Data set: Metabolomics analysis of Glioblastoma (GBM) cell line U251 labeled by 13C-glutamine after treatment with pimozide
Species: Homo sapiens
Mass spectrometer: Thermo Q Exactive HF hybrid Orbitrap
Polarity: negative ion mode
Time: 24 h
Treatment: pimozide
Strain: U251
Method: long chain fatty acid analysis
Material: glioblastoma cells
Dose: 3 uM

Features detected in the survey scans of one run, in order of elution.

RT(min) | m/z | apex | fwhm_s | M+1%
15.38 | 451.320 | 2.1e5 | 2 | -
15.38 | 573.487 | 1.6e5 | 2 | -
15.38 | 539.504 | 1.5e5 | 2 | 40
15.38 | 350.239 | 1.3e5 | 4 | -
15.38 | 366.225 | 8.7e4 | 3 | -
15.38 | 338.239 | 1.2e5 | 3 | -
15.39 | 351.252 | 5.3e5 | 3 | 25
15.39 | 418.332 | 4.4e5 | 2 | 27
15.39 | 333.271 | 3.3e5 | 3 | 20
15.39 | 431.191 | 2.8e5 | 3 | 31
15.39 | 473.282 | 2.4e5 | 14 | 32
15.39 | 394.333 | 1.9e5 | 3 | 27
15.39 | 442.300 | 1.5e5 | 3 | -
15.39 | 424.381 | 9.5e4 | 2 | 16
15.39 | 416.243 | 8.6e4 | 2 | -
15.39 | 337.236 | 5.9e5 | 3 | -
15.39 | 421.264 | 3.2e5 | 4 | 25
15.39 | 429.323 | 2.6e5 | 4 | 26
15.39 | 443.340 | 2.2e5 | 4 | 45
15.39 | 399.253 | 2.1e5 | 3 | 25
15.39 | 196.026 | 1.7e5 | 10 | -
15.39 | 413.268 | 1.7e5 | 3 | 29
15.39 | 571.292 | 1.7e5 | 4 | 49
15.39 | 497.294 | 9.1e4 | 3 | -
15.39 | 441.338 | 3.5e5 | 4 | -
15.40 | 365.237 | 3.1e5 | 4 | -
15.40 | 442.341 | 1.5e5 | 4 | -
15.41 | 358.995 | 9.1e4 | 57 | -
15.41 | 496.274 | 1.1e5 | 3 | -
15.41 | 234.975 | 1.0e5 | 50 | -
15.41 | 276.992 | 1.6e5 | 59 | -
15.43 | 499.364 | 5.6e5 | 3 | 30
15.43 | 283.266 | 4.9e5 | 7 | 20
15.43 | 327.290 | 1.1e5 | 3 | 26
15.44 | 387.312 | 9.6e4 | 3 | -
15.46 | 391.268 | 3.0e5 | 5 | 28
15.46 | 520.377 | 1.9e5 | 4 | -
15.46 | 725.325 | 1.7e5 | 3 | -
15.46 | 755.233 | 1.4e5 | 4 | 30
15.46 | 671.269 | 4.1e5 | 4 | 43
15.47 | 697.320 | 6.5e5 | 3 | -
15.47 | 673.268 | 1.6e5 | 4 | 38
15.47 | 698.286 | 6.6e5 | 5 | 39
15.48 | 337.236 | 3.6e5 | 3 | 23
15.48 | 608.431 | 1.1e5 | 3 | 37
15.48 | 351.252 | 3.1e5 | 3 | -
15.48 | 539.504 | 1.7e5 | 2 | 39
15.49 | 315.254 | 6.3e5 | 3 | 20
15.49 | 369.174 | 1.2e5 | 2 | 37
15.55 | 405.266 | 9.1e4 | 3 | 26
15.55 | 375.252 | 1.7e5 | 3 | 23
15.55 | 389.268 | 1.2e5 | 3 | 26
15.56 | 353.270 | 3.3e5 | 3 | 24
15.56 | 636.463 | 1.9e5 | 3 | 38
15.56 | 527.326 | 1.8e5 | 6 | 29
15.56 | 650.481 | 8.6e4 | 3 | 34
15.56 | 497.325 | 9.2e4 | 4 | -
15.57 | 431.346 | 1.3e5 | 4 | -
15.57 | 430.343 | 4.6e5 | 4 | -
15.58 | 443.338 | 3.1e5 | 3 | 27
15.60 | 789.451 | 1.0e5 | 4 | 58
15.60 | 690.474 | 4.6e5 | 3 | 41
15.60 | 766.526 | 9.5e4 | 5 | 46
15.65 | 353.270 | 3.5e5 | 3 | 23
15.65 | 375.252 | 2.4e5 | 3 | 24
15.65 | 415.322 | 2.2e5 | 3 | 31
15.65 | 389.268 | 1.6e5 | 3 | -
15.66 | 357.280 | 1.1e5 | 3 | 27
15.66 | 571.353 | 1.1e5 | 5 | 34
15.67 | 355.286 | 2.2e5 | 3 | 25
15.70 | 479.375 | 1.2e5 | 3 | 36
15.70 | 790.525 | 1.1e5 | 4 | 48
15.71 | 325.275 | 3.4e5 | 4 | 22
15.73 | 541.270 | 1.2e5 | 7 | 39
15.73 | 525.380 | 1.2e5 | 4 | 33
15.74 | 353.306 | 3.1e5 | 3 | 27
15.74 | 397.333 | 1.1e5 | 3 | 28
15.76 | 753.424 | 1.2e5 | 8 | -
15.76 | 664.457 | 1.2e5 | 3 | 43
15.77 | 427.235 | 4.1e5 | 3 | 32
15.77 | 441.250 | 2.2e5 | 3 | 33
15.81 | 341.270 | 1.6e5 | 4 | 24
15.81 | 740.511 | 8.6e4 | 3 | 45
15.81 | 425.268 | 1.2e5 | 3 | 29
15.82 | 697.434 | 1.0e5 | 3 | 48
15.83 | 403.263 | 1.5e5 | 3 | 30
15.83 | 353.270 | 1.3e5 | 4 | 26
15.83 | 375.252 | 1.2e5 | 3 | -
15.83 | 479.337 | 9.4e4 | 3 | 31
15.86 | 525.380 | 8.7e4 | 6 | -
15.86 | 479.375 | 2.1e5 | 6 | 35
15.86 | 705.522 | 6.5e5 | 3 | 43
15.86 | 719.537 | 3.0e5 | 3 | 44
15.88 | 763.565 | 3.4e5 | 3 | 47
15.88 | 777.580 | 1.7e5 | 3 | 53
15.92 | 455.338 | 9.8e4 | 5 | 33
15.95 | 375.267 | 2.1e5 | 3 | 23
15.96 | 792.542 | 3.3e5 | 4 | 49
15.97 | 403.344 | 4.2e5 | 3 | 27
15.97 | 196.026 | 1.4e5 | 4 | -
15.97 | 389.328 | 2.8e5 | 3 | 23
15.98 | 763.566 | 1.1e5 | 3 | 46
15.99 | 297.280 | 4.0e5 | 4 | 22
15.99 | 355.286 | 1.4e5 | 3 | 24
15.99 | 717.521 | 2.5e5 | 3 | 41
15.99 | 731.538 | 1.2e5 | 3 | -
16.01 | 345.280 | 2.5e5 | 3 | 23
16.05 | 463.343 | 1.4e5 | 3 | 32
16.05 | 477.358 | 1.1e5 | 3 | 31
16.09 | 719.536 | 8.6e4 | 3 | 43
16.09 | 310.275 | 1.8e5 | 3 | 21
16.10 | 766.527 | 2.8e5 | 3 | 48
16.10 | 780.542 | 1.4e5 | 3 | 44
16.10 | 383.296 | 1.4e5 | 3 | 32
16.10 | 227.166 | 9.7e4 | 3 | -
16.11 | 483.271 | 8.9e4 | 3 | 33
16.12 | 401.268 | 5.9e5 | 3 | 26
16.12 | 667.568 | 5.0e5 | 2 | 46
16.12 | 415.283 | 4.0e5 | 3 | 27
16.12 | 689.551 | 1.2e5 | 2 | 51
16.12 | 337.293 | 1.9e5 | 3 | 23
16.12 | 735.533 | 1.4e5 | 3 | 44
16.12 | 493.400 | 8.9e4 | 3 | 37
16.13 | 675.596 | 1.3e5 | 2 | -
16.14 | 617.553 | 6.1e5 | 2 | 47
16.14 | 433.207 | 2.8e5 | 3 | 34
16.14 | 639.534 | 1.7e5 | 2 | 42
16.14 | 369.258 | 1.4e5 | 3 | 28
16.15 | 384.313 | 1.3e5 | 2 | -
16.15 | 359.171 | 9.4e4 | 8 | -
16.16 | 287.113 | 8.8e4 | 5 | -
16.16 | 467.229 | 4.0e5 | 2 | 36
16.16 | 441.232 | 2.8e5 | 2 | 34
16.16 | 273.134 | 1.0e5 | 7 | -
16.16 | 711.632 | 9.6e4 | 1 | -
16.16 | 466.232 | 9.4e4 | 2 | -
16.16 | 391.254 | 2.1e5 | 4 | -
16.16 | 299.015 | 8.6e4 | 5 | -
16.16 | 504.406 | 1.0e5 | 2 | -
16.17 | 459.226 | 1.0e5 | 7 | -
16.17 | 202.997 | 1.1e5 | 3 | -
16.17 | 641.574 | 9.2e4 | 2 | -
16.17 | 326.271 | 5.5e5 | 4 | 22
16.17 | 235.003 | 1.1e5 | 3 | -
16.17 | 231.088 | 9.7e4 | 3 | -
16.17 | 349.012 | 8.6e4 | 7 | -
16.18 | 683.479 | 1.6e5 | 4 | -
16.18 | 650.459 | 4.9e5 | 3 | -
16.18 | 433.255 | 2.3e5 | 5 | -
16.18 | 447.272 | 2.0e5 | 4 | 32
16.18 | 367.274 | 9.5e4 | 2 | -
16.18 | 325.185 | 2.1e5 | 3 | -
16.18 | 430.333 | 1.8e5 | 2 | -
16.18 | 245.103 | 1.6e5 | 5 | -
16.18 | 311.168 | 1.4e5 | 3 | -
16.18 | 216.854 | 1.3e5 | 3 | -
16.18 | 212.660 | 9.7e4 | 1 | -
16.18 | 286.273 | 2.3e5 | 4 | -
16.18 | 265.148 | 1.2e5 | 1 | -
16.19 | 657.506 | 1.4e5 | 1 | -
16.19 | 381.196 | 5.3e5 | 3 | 19
16.19 | 319.241 | 4.5e5 | 3 | 23
16.19 | 402.164 | 2.7e5 | 4 | 36
16.19 | 651.462 | 2.6e5 | 3 | 34
16.19 | 267.009 | 1.2e5 | 5 | -
16.19 | 287.277 | 1.1e5 | 3 | -
16.19 | 273.098 | 1.0e5 | 5 | -
16.19 | 259.118 | 9.4e4 | 4 | -
16.19 | 419.237 | 9.0e4 | 1 | -
16.19 | 321.280 | 6.0e5 | 3 | -
16.19 | 418.299 | 3.1e5 | 4 | 24
16.19 | 186.114 | 2.6e5 | 5 | -
16.19 | 343.287 | 1.7e5 | 4 | -
16.19 | 293.176 | 1.4e5 | 6 | -
16.19 | 353.197 | 1.1e5 | 4 | -
16.19 | 434.259 | 8.6e4 | 2 | -
16.19 | 671.521 | 1.8e5 | 4 | -
16.19 | 445.210 | 1.0e5 | 8 | -
16.20 | 345.155 | 1.2e5 | 7 | -
16.20 | 317.006 | 9.3e4 | 3 | -
16.20 | 322.284 | 1.6e5 | 3 | -
16.20 | 255.088 | 8.8e4 | 4 | -
16.20 | 349.274 | 1.0e5 | 2 | -
16.21 | 331.139 | 8.6e4 | 5 | -
16.21 | 731.537 | 8.6e4 | 3 | 35
16.21 | 368.243 | 1.1e5 | 1 | -
16.21 | 257.103 | 9.1e4 | 6 | -
16.22 | 369.302 | 3.4e5 | 3 | 24
16.23 | 655.444 | 2.2e5 | 3 | 42
16.23 | 360.291 | 1.1e5 | 2 | 30
16.23 | 451.380 | 9.5e4 | 4 | -
16.24 | 452.412 | 2.3e5 | 3 | 33
16.25 | 438.396 | 1.9e5 | 3 | 32
16.25 | 719.536 | 1.2e5 | 3 | 46
16.26 | 666.473 | 2.9e5 | 3 | 38
16.26 | 680.489 | 1.4e5 | 3 | 41
16.26 | 481.332 | 6.0e5 | 3 | 34
16.27 | 341.270 | 5.9e5 | 3 | 22
16.34 | 708.484 | 1.4e5 | 4 | -
16.34 | 694.469 | 3.1e5 | 6 | 39
